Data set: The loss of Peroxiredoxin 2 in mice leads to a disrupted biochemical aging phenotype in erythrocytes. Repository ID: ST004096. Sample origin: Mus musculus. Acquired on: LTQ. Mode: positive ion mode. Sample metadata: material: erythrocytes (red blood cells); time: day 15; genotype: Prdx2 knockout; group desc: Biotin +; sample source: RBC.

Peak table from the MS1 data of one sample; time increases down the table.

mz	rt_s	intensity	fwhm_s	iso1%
394.4	10	4.4e4	5	-
411.1	16	1.3e4	10	-
179.0	32	2.3e4	6	-
134.1	32	1.5e4	5	-
119.0	32	7.4e4	4	-
150.2	32	5.2e4	4	-
138.1	32	2.4e4	6	-
120.2	32	2.1e4	4	-
164.9	33	5.9e4	4	-
166.2	33	5.2e4	4	-
149.0	33	4.6e4	4	-
234.1	33	4.5e4	4	-
299.1	33	1.1e4	5	-
139.0	34	5.1e4	5	-
394.4	34	3.4e4	5	-
106.1	34	1.6e4	4	-
104.4	34	1.4e4	3	-
146.3	34	4.1e4	5	-
145.1	35	3.4e4	5	-
255.1	35	1.8e4	4	-
273.1	35	1.0e4	4	-
173.1	35	3.8e4	15	-
239.1	35	2.4e4	2	-
372.8	35	1.5e4	3	-
289.0	35	1.5e4	2	-
140.1	35	1.2e4	4	-
440.6	35	1.0e4	2	-
362.6	36	2.0e4	2	-
582.7	36	3.0e4	5	-
430.8	36	1.8e4	5	-
600.7	36	1.5e4	5	-
683.8	36	1.0e4	1	-
446.7	36	7.1e4	4	9
298.2	36	3.8e4	6	-
548.6	36	3.5e4	4	-
136.3	36	3.2e4	7	-
328.0	36	1.8e4	2	-
616.6	37	3.3e4	4	-
898.3	37	1.5e4	2	-
819.6	37	1.2e4	2	-
514.7	37	5.0e4	5	22
734.5	37	3.3e4	5	-
656.5	37	3.2e4	3	-
934.1	37	3.0e4	2	-
900.4	37	2.5e4	3	-
498.7	37	2.3e4	3	-
640.2	37	1.9e4	3	-
599.6	37	1.6e4	2	-
877.5	37	1.5e4	3	-
908.6	37	1.1e4	2	-
750.5	38	6.7e4	3	20
632.6	38	6.0e4	3	20
417.4	38	5.4e4	6	-
245.0	38	3.2e4	5	-
808.5	38	2.7e4	3	-
740.6	38	2.3e4	3	-
892.6	38	2.0e4	3	69
859.5	38	1.8e4	3	-
764.1	38	1.6e4	3	-
312.0	38	1.5e4	3	-
554.7	38	1.1e4	2	-
977.6	38	1.0e4	2	-
648.5	38	7.4e4	3	37
732.4	38	5.9e4	2	-
526.6	38	5.4e4	2	-
866.3	38	5.4e4	4	51
748.5	38	5.2e4	3	-
638.6	38	4.8e4	2	-
697.9	38	4.1e4	3	-
800.5	38	4.1e4	3	40
852.5	38	4.0e4	3	-
612.3	38	3.7e4	2	-
832.5	38	3.0e4	2	-
884.5	38	2.9e4	3	-
689.5	38	2.9e4	3	-
842.5	38	2.9e4	2	-
530.1	38	2.8e4	3	-
690.5	38	2.6e4	2	-
528.7	38	2.6e4	3	-
588.2	38	2.6e4	2	-
672.5	38	2.5e4	3	-
802.5	38	2.3e4	4	63
678.1	38	2.3e4	3	-
654.8	38	2.3e4	3	-
589.5	38	2.2e4	3	-
572.6	38	2.1e4	3	-
836.5	38	2.1e4	3	-
875.6	38	1.6e4	3	-
910.5	38	1.5e4	2	-
944.3	38	1.5e4	3	-
346.7	38	1.3e4	4	-
716.5	38	6.9e4	2	35
814.4	38	6.1e4	2	33
328.8	38	6.0e4	4	-
596.5	38	5.7e4	3	34
666.6	38	5.7e4	4	33
882.5	38	5.6e4	3	55
868.4	38	5.3e4	2	-
816.4	38	5.3e4	3	40
784.4	38	5.1e4	3	23
680.5	38	5.1e4	2	-
768.4	38	4.4e4	3	20
824.5	38	4.1e4	3	36
818.5	38	3.9e4	3	-
673.4	38	3.9e4	2	52
706.5	38	3.8e4	2	61
292.9	38	3.6e4	5	-
613.6	38	3.4e4	2	-
612.8	38	3.2e4	2	-
849.7	38	2.8e4	1	-
650.6	38	2.8e4	5	-
444.6	38	2.7e4	3	-
741.5	38	2.6e4	2	60
919.5	38	2.5e4	3	67
791.4	38	2.5e4	2	66
759.4	38	2.4e4	2	36
571.7	38	2.3e4	2	-
458.6	38	2.3e4	3	-
655.7	38	2.3e4	3	-
950.3	38	2.2e4	3	63
623.6	38	2.2e4	2	-
606.5	38	2.1e4	3	-
758.5	38	1.9e4	3	-
936.5	38	1.9e4	1	-
806.6	38	1.9e4	2	-
790.5	38	1.7e4	3	-
556.1	38	1.6e4	3	-
658.7	38	1.6e4	3	-
781.6	38	1.5e4	3	-
826.4	38	1.3e4	2	-
657.8	38	1.2e4	3	-
870.6	38	1.2e4	3	-
542.7	38	1.0e4	3	-
926.5	38	1.0e4	3	-
512.7	39	7.2e4	3	16
664.6	39	6.4e4	3	59
433.2	39	5.5e4	5	-
746.5	39	5.3e4	2	30
570.3	39	4.8e4	3	41
681.6	39	4.7e4	1	-
639.7	39	4.4e4	2	-
610.4	39	4.1e4	1	-
607.5	39	4.0e4	1	17
684.5	39	3.9e4	4	-
597.9	39	3.8e4	1	-
604.4	39	3.8e4	2	-
520.6	39	3.6e4	1	27
396.8	39	3.5e4	5	-
362.9	39	3.5e4	5	-
622.5	39	3.4e4	2	-
736.5	39	3.3e4	1	-
568.7	39	3.3e4	2	-
886.5	39	3.2e4	2	-
722.7	39	3.2e4	2	65
590.6	39	3.1e4	2	25
605.6	39	3.0e4	3	-
566.5	39	3.0e4	3	-
636.6	39	2.8e4	3	-
804.4	39	2.7e4	1	-
775.6	39	2.7e4	2	39
857.3	39	2.7e4	2	-
628.8	39	2.6e4	1	-
678.7	39	2.5e4	3	58
555.4	39	2.5e4	1	42
229.1	39	2.5e4	2	-
830.3	39	2.5e4	3	-
573.4	39	2.3e4	2	58
848.5	39	2.3e4	3	-
624.5	39	2.2e4	3	-
668.6	39	2.2e4	1	-
588.6	39	2.1e4	3	-
592.5	39	2.0e4	2	-
860.5	39	2.0e4	4	-
550.7	39	1.9e4	2	-
292.1	39	1.7e4	3	-
952.6	39	1.7e4	1	58
524.7	39	1.7e4	1	-
504.5	39	1.6e4	3	-
653.0	39	1.5e4	3	-
515.7	39	1.5e4	3	-
705.7	39	1.5e4	3	-
739.4	39	1.5e4	3	-
549.7	39	1.5e4	2	-
502.5	39	1.4e4	3	-
317.0	39	1.4e4	1	-
693.4	39	1.4e4	2	-
702.4	39	1.2e4	2	-
583.7	39	1.2e4	3	-
197.0	39	6.2e4	3	-
484.6	39	5.9e4	2	21
236.1	39	5.6e4	1	-
213.1	39	5.0e4	2	-
500.6	39	4.4e4	2	-
400.8	39	4.4e4	1	-
584.6	39	4.0e4	1	18
468.7	39	3.4e4	1	-
536.6	39	3.1e4	3	49
418.5	39	2.9e4	2	32
552.7	39	2.8e4	2	-
161.2	39	2.7e4	1	-
